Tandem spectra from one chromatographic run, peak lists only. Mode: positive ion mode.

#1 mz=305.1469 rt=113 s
84.9609 (11), 139.0745 (20), 145.0737 (100), 157.0854 (17), 189.0658 (38), 201.1664 (13), 208.0591 (12), 259.0797 (19), 264.0103 (21), 287.2411 (13)

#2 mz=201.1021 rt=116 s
90.9491 (4), 114.0567 (4), 116.9654 (5), 134.9759 (10), 149.0712 (20), 155.9765 (4), 162.0687 (6), 175.0892 (5), 179.0027 (23), 201.1054 (100)

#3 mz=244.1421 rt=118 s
81.0706 (8), 84.9612 (100), 86.0977 (16), 93.0712 (11), 102.0924 (17), 102.9715 (18), 106.9637 (9), 111.0452 (11), 180.2308 (10)

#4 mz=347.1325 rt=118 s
193.9375 (1), 209.8859 (1), 215.0548 (1), 231.0859 (1), 245.1024 (1), 259.0830 (1), 279.0826 (1), 303.1107 (1), 320.8800 (1), 347.1311 (100)

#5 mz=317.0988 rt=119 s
102.0929 (100), 110.0982 (16), 123.1175 (17), 125.1090 (17), 137.1089 (30), 149.0718 (19), 151.0881 (23), 285.8972 (33), 299.1154 (77)

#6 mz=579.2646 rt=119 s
214.0586 (21), 215.0636 (1), 301.1269 (100), 302.1296 (18)

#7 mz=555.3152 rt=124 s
145.0737 (14), 146.0792 (1), 189.0635 (7), 289.1077 (4), 289.1222 (5), 289.1523 (100), 290.1555 (20), 291.1620 (1)

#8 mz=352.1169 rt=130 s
89.0609 (8), 99.0454 (5), 123.0930 (17), 149.0728 (6), 163.0292 (5), 229.1000 (10), 230.1035 (6), 230.1409 (5), 273.0703 (24), 352.1158 (100)

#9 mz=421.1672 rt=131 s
93.9142 (1), 123.0931 (5), 140.0702 (6), 315.1457 (1), 421.1667 (100)

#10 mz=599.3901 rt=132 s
84.0814 (22), 123.1186 (24), 159.0675 (13), 184.1724 (73), 202.1071 (14), 216.1230 (73), 217.1297 (10), 298.2005 (38), 385.2770 (10), 599.3904 (100)

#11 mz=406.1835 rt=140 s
163.0279 (29), 181.0410 (8), 251.0800 (100), 255.0583 (10), 273.0643 (27), 317.0970 (9), 319.1166 (47), 320.1252 (12), 361.1165 (67), 406.1835 (79)

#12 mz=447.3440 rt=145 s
89.0611 (4), 103.0765 (7), 149.0722 (5), 167.1198 (3), 193.0992 (5), 273.0683 (4), 301.0593 (100), 302.0685 (17), 319.0698 (37), 320.0782 (4)

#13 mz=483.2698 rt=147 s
83.0861 (20), 121.0761 (2), 123.0918 (2), 149.0709 (12), 167.0814 (100), 168.0851 (10), 193.0970 (3), 249.1595 (12), 250.1627 (2), 267.1698 (2)

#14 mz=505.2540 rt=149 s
89.0602 (1), 123.0934 (1), 145.0736 (4), 189.0635 (1), 239.0888 (100), 240.0922 (12), 289.1520 (24), 290.1552 (5), 291.0302 (12), 309.0410 (33)

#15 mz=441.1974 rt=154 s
89.0612 (7), 102.0919 (3), 103.0769 (3), 133.0878 (5), 202.1102 (2), 216.1230 (3), 293.1380 (4), 319.1166 (18), 320.1199 (4), 441.2009 (100)

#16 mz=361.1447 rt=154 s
123.0935 (2), 124.0964 (1), 143.0956 (1), 190.1265 (1), 245.1024 (1), 288.0332 (1), 289.1267 (3), 303.1012 (1), 315.1457 (1), 361.1463 (100)

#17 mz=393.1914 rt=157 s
149.0235 (7), 150.0287 (4), 213.1129 (2), 257.1355 (11), 258.1421 (1), 375.1836 (1), 393.1912 (100)

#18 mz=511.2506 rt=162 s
84.0820 (1), 86.0974 (1), 113.1060 (1), 172.9122 (1), 221.2733 (1), 234.2657 (1), 361.4231 (1), 461.3137 (1), 505.3981 (1), 511.2517 (100)

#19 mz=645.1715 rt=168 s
119.0017 (7), 145.0170 (7), 163.0277 (71), 181.0382 (20), 191.0226 (100), 192.0258 (5), 209.0331 (20), 365.0653 (97), 366.0685 (19), 383.0757 (17)

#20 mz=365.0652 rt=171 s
84.9602 (8), 119.0018 (15), 137.0122 (7), 145.0170 (8), 163.0277 (99), 181.0382 (28), 191.0226 (100), 192.0259 (6), 209.0332 (20), 365.0654 (35)

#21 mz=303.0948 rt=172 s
87.0455 (15), 89.0602 (6), 99.0459 (3), 103.0768 (3), 111.0456 (4), 133.0874 (3), 155.0724 (40), 156.0760 (4), 232.0747 (3), 303.0948 (100)

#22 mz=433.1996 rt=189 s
83.0488 (5), 111.0443 (12), 127.0754 (4), 129.0547 (4), 155.0702 (100), 156.0735 (11), 173.0808 (22), 217.1070 (16), 375.1981 (3), 389.1803 (8)

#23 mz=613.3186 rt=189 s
612.3438 (1), 613.3193 (100)

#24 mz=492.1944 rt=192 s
89.0603 (3), 103.0769 (3), 116.1086 (2), 188.0793 (4), 232.0690 (14), 233.0755 (2), 301.1314 (2), 337.0946 (3), 475.1676 (5), 492.1949 (100)

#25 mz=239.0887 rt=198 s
89.0602 (11), 139.0516 (47), 152.0594 (72), 155.0702 (14), 161.0647 (26), 163.0277 (10), 174.0725 (100), 207.0544 (14), 216.0861 (12), 233.0703 (11)

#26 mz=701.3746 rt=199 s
129.1037 (1), 697.1943 (1), 701.3717 (100)

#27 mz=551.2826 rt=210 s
550.2809 (5), 551.2832 (100)

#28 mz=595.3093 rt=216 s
123.0934 (1), 595.3090 (100)

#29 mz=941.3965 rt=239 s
108.0685 (5), 123.0919 (100), 124.0956 (7), 149.0710 (30), 219.0801 (5), 271.1550 (14), 297.1344 (15), 323.1136 (7), 445.1980 (44), 446.2016 (16)

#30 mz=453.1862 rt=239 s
111.0443 (15), 155.0701 (57), 173.0808 (33), 217.1069 (28), 219.0762 (100), 220.0795 (13), 236.0802 (9), 237.0865 (13), 261.1329 (20), 453.1855 (8)

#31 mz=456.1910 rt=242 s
455.1882 (100), 456.1312 (3), 456.1915 (58)

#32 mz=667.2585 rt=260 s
89.0603 (69), 103.0769 (52), 133.0877 (29), 147.1039 (24), 155.0703 (100), 173.0832 (36), 217.1100 (34), 342.1146 (51), 346.1458 (95), 519.2036 (13)

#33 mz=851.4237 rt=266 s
155.0724 (1), 851.4238 (100)

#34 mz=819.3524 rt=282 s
111.0456 (2), 155.0702 (15), 173.0809 (5), 193.1001 (1), 217.1069 (5), 219.0760 (2), 389.1805 (2), 433.2151 (1), 775.3654 (2), 819.3514 (100)

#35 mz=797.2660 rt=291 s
155.0703 (6), 163.0276 (7), 251.0800 (82), 252.0833 (7), 273.0643 (20), 361.1167 (100), 362.1203 (18), 471.1537 (25), 472.1561 (6), 577.2163 (6)

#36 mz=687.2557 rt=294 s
101.0613 (1), 155.0724 (4), 173.0809 (1), 217.1104 (1), 219.0796 (1), 251.0802 (1), 273.0642 (1), 361.1165 (1), 605.2800 (1), 687.2623 (100)

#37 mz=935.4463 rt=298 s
155.0724 (1), 935.4454 (100)

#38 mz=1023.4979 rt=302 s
155.0724 (2), 173.0821 (1), 1023.4979 (100)

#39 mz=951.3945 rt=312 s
155.0704 (1), 219.0804 (1), 759.3575 (1), 907.4019 (2), 908.4071 (1), 951.3939 (100)

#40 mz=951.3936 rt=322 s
155.0723 (1), 473.1986 (1), 543.2435 (1), 759.3438 (1), 777.3552 (1), 907.4062 (2), 908.4044 (1), 951.3934 (100)

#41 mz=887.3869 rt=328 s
155.0724 (1), 887.3877 (100)

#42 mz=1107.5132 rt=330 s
83.0505 (1), 111.0456 (1), 155.0724 (3), 156.0747 (1), 217.1096 (1), 1107.5186 (100)

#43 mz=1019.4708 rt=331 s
111.0452 (1), 155.0704 (5), 173.0839 (2), 217.1098 (2), 433.2166 (1), 1019.4668 (100)

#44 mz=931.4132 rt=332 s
111.0444 (2), 155.0702 (7), 156.0757 (1), 173.0833 (2), 217.1070 (2), 218.1135 (1), 219.0762 (2), 257.0917 (1), 452.1879 (1), 931.4139 (100)

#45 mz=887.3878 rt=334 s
155.0702 (1), 887.3874 (100)

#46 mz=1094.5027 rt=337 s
111.0456 (20), 149.0709 (29), 155.0701 (100), 173.0808 (28), 193.0971 (26), 217.1069 (32), 219.0762 (36), 259.1074 (38), 365.1702 (22), 433.2058 (13)

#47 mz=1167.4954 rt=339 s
103.0768 (1), 151.0356 (1), 155.0725 (5), 156.0755 (1), 217.1108 (1), 219.0785 (1), 433.5319 (1), 727.3083 (1), 1093.3329 (1), 1167.4938 (100)

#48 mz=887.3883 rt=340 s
155.0703 (1), 887.3878 (100)

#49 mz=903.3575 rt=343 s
89.0607 (2), 103.0770 (4), 111.0444 (5), 155.0702 (20), 173.0831 (6), 217.1073 (8), 219.0802 (4), 261.1367 (3), 433.2114 (2), 903.3613 (100)

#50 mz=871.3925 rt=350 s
155.0726 (1), 871.3929 (100)

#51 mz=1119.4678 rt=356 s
103.0766 (2), 111.0455 (2), 155.0703 (14), 156.0750 (2), 173.0826 (2), 217.1099 (5), 251.0802 (9), 273.0689 (5), 361.1218 (4), 1119.4618 (100)

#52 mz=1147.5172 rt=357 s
101.0611 (1), 111.0444 (6), 155.0703 (29), 156.0760 (4), 157.0768 (1), 173.0809 (8), 217.1070 (8), 219.0804 (4), 433.2111 (2), 1147.5131 (100)

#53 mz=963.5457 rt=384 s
155.0701 (7), 173.0807 (2), 217.1068 (2), 349.1883 (13), 350.1916 (3), 393.1780 (47), 394.1812 (11), 493.2669 (100), 494.2700 (31), 495.2731 (3)

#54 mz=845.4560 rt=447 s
87.0455 (1), 89.0612 (2), 95.0165 (1), 103.0757 (11), 104.0791 (1), 133.0860 (1), 147.0493 (1), 147.1015 (2), 155.0703 (2), 845.4532 (100)

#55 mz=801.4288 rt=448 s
95.0175 (1), 103.0757 (9), 104.0803 (1), 133.0876 (1), 147.0471 (1), 147.1035 (2), 155.0702 (1), 801.4269 (100)

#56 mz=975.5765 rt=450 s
103.0757 (11), 155.0701 (4), 683.4340 (9), 831.4963 (44), 832.5002 (24), 833.4985 (4), 857.4760 (4), 875.4860 (11), 876.4918 (5), 975.5775 (100)

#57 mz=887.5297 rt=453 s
103.0773 (16), 147.1037 (4), 595.3820 (8), 596.3849 (4), 743.4448 (47), 744.4481 (23), 769.4222 (4), 787.4348 (10), 788.4374 (5), 887.5291 (100)

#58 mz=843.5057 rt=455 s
89.0622 (3), 103.0780 (14), 147.1046 (3), 551.3555 (9), 699.4186 (43), 700.4216 (20), 725.3972 (3), 743.4075 (9), 744.4126 (5), 843.5046 (100)

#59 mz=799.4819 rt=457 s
89.0625 (4), 103.0783 (17), 147.1049 (4), 275.1464 (4), 507.3302 (8), 655.3926 (44), 656.3958 (20), 699.3829 (11), 700.3864 (5), 799.4807 (100)

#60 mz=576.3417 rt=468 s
89.0602 (4), 103.0757 (100), 104.0790 (6), 147.1015 (28), 181.0711 (6), 207.0867 (16), 239.0948 (17), 240.0954 (4), 251.1127 (10), 576.3422 (6)

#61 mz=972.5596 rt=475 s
103.0757 (100), 104.0790 (5), 115.0756 (3), 147.0472 (5), 147.1015 (28), 167.0554 (3), 181.0710 (7), 207.0865 (11), 225.0427 (8), 251.1125 (7)

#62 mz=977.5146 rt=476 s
87.0455 (2), 89.0611 (4), 95.0174 (1), 103.0757 (29), 104.0792 (2), 133.0877 (2), 147.0471 (2), 147.1035 (6), 212.0474 (2), 977.5132 (100)

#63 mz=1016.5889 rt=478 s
89.0602 (4), 91.0579 (4), 103.0757 (100), 104.0803 (5), 147.0472 (6), 147.1015 (25), 181.0737 (4), 207.0867 (6), 225.0428 (12), 311.0977 (8)

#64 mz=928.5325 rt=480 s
89.0602 (3), 103.0757 (100), 104.0790 (4), 147.0472 (4), 147.1015 (29), 163.0602 (2), 181.0710 (7), 207.0866 (10), 225.0427 (7), 251.1126 (7)

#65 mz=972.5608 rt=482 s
89.0602 (4), 91.0579 (4), 103.0758 (100), 104.0790 (4), 147.0471 (5), 147.1015 (23), 181.0710 (4), 207.0868 (4), 225.0428 (11), 311.0978 (8)

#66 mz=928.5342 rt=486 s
89.0612 (4), 91.0579 (5), 103.0758 (100), 104.0791 (5), 147.0472 (5), 147.1015 (22), 181.0711 (4), 225.0428 (13), 227.0255 (4), 311.0978 (9)

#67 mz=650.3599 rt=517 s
103.0757 (100), 104.0790 (5), 147.1015 (25), 181.0710 (4), 207.0867 (7), 225.0427 (19), 237.0790 (12), 251.1126 (4), 255.0895 (5), 281.1052 (4)

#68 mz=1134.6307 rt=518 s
89.0602 (4), 103.0757 (100), 104.0790 (4), 147.0472 (6), 147.1015 (27), 181.0709 (5), 207.0866 (6), 225.0426 (4), 237.0788 (6), 299.0614 (10)

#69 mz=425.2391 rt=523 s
103.0769 (100), 104.0803 (5), 147.1035 (16), 163.0628 (6), 167.0554 (8), 169.0368 (3), 181.0710 (21), 182.0719 (3), 207.0869 (13), 225.0467 (4)

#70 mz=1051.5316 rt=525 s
87.0455 (1), 89.0612 (2), 95.0173 (1), 103.0757 (27), 104.0791 (3), 133.0876 (1), 147.0473 (2), 147.1015 (6), 225.0461 (1), 1051.5330 (100)

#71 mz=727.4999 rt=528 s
89.0602 (3), 95.0164 (2), 103.0757 (26), 147.0471 (2), 147.1015 (5), 389.2138 (2), 447.2563 (100), 448.2596 (25), 449.2627 (2), 727.4962 (16)

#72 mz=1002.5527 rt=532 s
89.0602 (4), 103.0757 (100), 104.0791 (5), 147.0473 (4), 147.1015 (21), 181.0710 (5), 225.0428 (4), 237.0790 (4), 299.0614 (13), 300.0622 (4)

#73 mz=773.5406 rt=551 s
89.0602 (2), 95.0164 (1), 103.0757 (16), 147.0471 (1), 147.1015 (4), 433.2408 (2), 491.2825 (100), 492.2857 (27), 493.2881 (3), 773.5374 (18)

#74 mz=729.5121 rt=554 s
89.0602 (2), 95.0164 (1), 103.0757 (15), 147.0471 (1), 147.1015 (3), 389.2135 (2), 447.2563 (100), 448.2595 (25), 449.2623 (3), 729.5112 (15)

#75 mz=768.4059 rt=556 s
103.0757 (100), 104.0791 (5), 147.0472 (8), 147.1015 (25), 167.0554 (12), 225.0428 (5), 237.0789 (6), 299.0615 (13), 311.0973 (4), 768.4039 (4)

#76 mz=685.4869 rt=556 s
89.0603 (2), 103.0758 (9), 133.0859 (1), 147.1016 (2), 309.2781 (2), 345.1879 (1), 403.2303 (100), 404.2335 (23), 405.2355 (2), 685.4858 (18)

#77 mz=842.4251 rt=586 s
89.0602 (5), 91.0579 (5), 103.0757 (100), 104.0791 (5), 147.0472 (9), 147.1015 (26), 167.0554 (6), 237.0792 (5), 239.0949 (13), 299.0615 (9)

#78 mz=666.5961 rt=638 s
103.0758 (6), 153.0033 (9), 155.0190 (21), 171.0139 (100), 172.0166 (10), 391.3055 (18), 392.3078 (6), 407.3010 (3), 643.5872 (13), 644.5891 (8)

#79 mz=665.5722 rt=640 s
103.0758 (6), 153.0033 (9), 155.0190 (22), 171.0139 (100), 172.0136 (5), 391.3057 (19), 407.3015 (3), 643.5871 (16), 644.5904 (5), 665.5689 (10)

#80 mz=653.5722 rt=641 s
103.0769 (17), 147.1025 (2), 153.0049 (4), 155.0212 (8), 167.0191 (10), 169.0347 (19), 171.0138 (36), 185.0295 (64), 186.0330 (7), 653.5713 (100)

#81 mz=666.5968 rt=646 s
103.0757 (7), 153.0033 (9), 155.0189 (22), 171.0139 (100), 172.0167 (10), 391.3055 (18), 392.3079 (5), 407.3001 (3), 643.5872 (13), 644.5905 (8)

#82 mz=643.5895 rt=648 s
90.9772 (19), 98.9852 (9), 103.0757 (18), 155.0211 (23), 171.0138 (100), 172.0159 (11), 327.2334 (11), 373.2398 (13), 391.3047 (17), 643.5981 (16)

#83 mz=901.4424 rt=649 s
90.9770 (24), 103.0769 (100), 158.9663 (27), 226.9552 (37), 857.4276 (13), 868.4382 (22), 868.6880 (17), 880.7690 (12), 891.1250 (14), 901.4435 (86)

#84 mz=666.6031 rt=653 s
103.0769 (3), 153.0033 (9), 155.0189 (19), 171.0138 (100), 172.0165 (10), 173.0136 (3), 391.3055 (17), 392.3075 (6), 643.5871 (13), 644.5895 (8)

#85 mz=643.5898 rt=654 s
80.9490 (4), 89.0609 (5), 103.0770 (8), 153.0054 (12), 155.0212 (19), 171.0139 (100), 172.0167 (8), 391.3069 (19), 392.3111 (5), 643.5872 (15)

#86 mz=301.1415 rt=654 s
110.0728 (56), 112.0883 (35), 151.9429 (40), 209.8799 (65), 211.8949 (37), 217.1225 (52), 218.1424 (33), 239.8903 (87), 269.8968 (100), 297.8914 (82)

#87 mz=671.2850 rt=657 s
103.0769 (11), 138.9553 (2), 160.8533 (2), 186.0928 (3), 343.8289 (2), 491.8399 (2), 671.2883 (100)

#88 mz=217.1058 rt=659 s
83.0497 (14), 111.0456 (52), 129.0564 (21), 135.9280 (12), 153.9368 (34), 155.0724 (97), 155.9769 (21), 156.0760 (12), 173.0808 (77), 217.1094 (100)

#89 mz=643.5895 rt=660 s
103.0765 (7), 155.0208 (13), 171.0139 (100), 172.0154 (8), 187.9130 (5), 191.8993 (6), 391.3134 (23), 392.3090 (9), 434.8438 (6), 579.4286 (6)

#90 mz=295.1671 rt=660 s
117.9612 (48), 213.1134 (100), 218.8683 (74), 231.9034 (52), 231.9565 (42), 232.9287 (69), 249.9668 (36), 250.9355 (78), 254.1440 (33), 295.1660 (73)

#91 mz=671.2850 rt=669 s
86.0978 (12), 229.8495 (3), 231.2715 (4), 250.9403 (4), 304.3524 (4), 329.7096 (4), 393.9538 (3), 500.4024 (3), 632.8707 (4), 671.2871 (100)

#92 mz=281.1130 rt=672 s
84.9603 (21), 89.0612 (27), 107.0706 (22), 208.8834 (31), 219.0763 (100), 231.8993 (58), 236.8782 (46), 237.0872 (36), 241.8840 (24), 259.8943 (45)

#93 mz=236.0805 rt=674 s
84.9602 (14), 155.0701 (22), 163.0282 (11), 169.9330 (13), 183.9122 (29), 201.9228 (28), 203.9385 (18), 213.9225 (100), 231.9332 (16), 236.0804 (36)

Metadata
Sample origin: Homo sapiens
MS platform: Q Exactive
Study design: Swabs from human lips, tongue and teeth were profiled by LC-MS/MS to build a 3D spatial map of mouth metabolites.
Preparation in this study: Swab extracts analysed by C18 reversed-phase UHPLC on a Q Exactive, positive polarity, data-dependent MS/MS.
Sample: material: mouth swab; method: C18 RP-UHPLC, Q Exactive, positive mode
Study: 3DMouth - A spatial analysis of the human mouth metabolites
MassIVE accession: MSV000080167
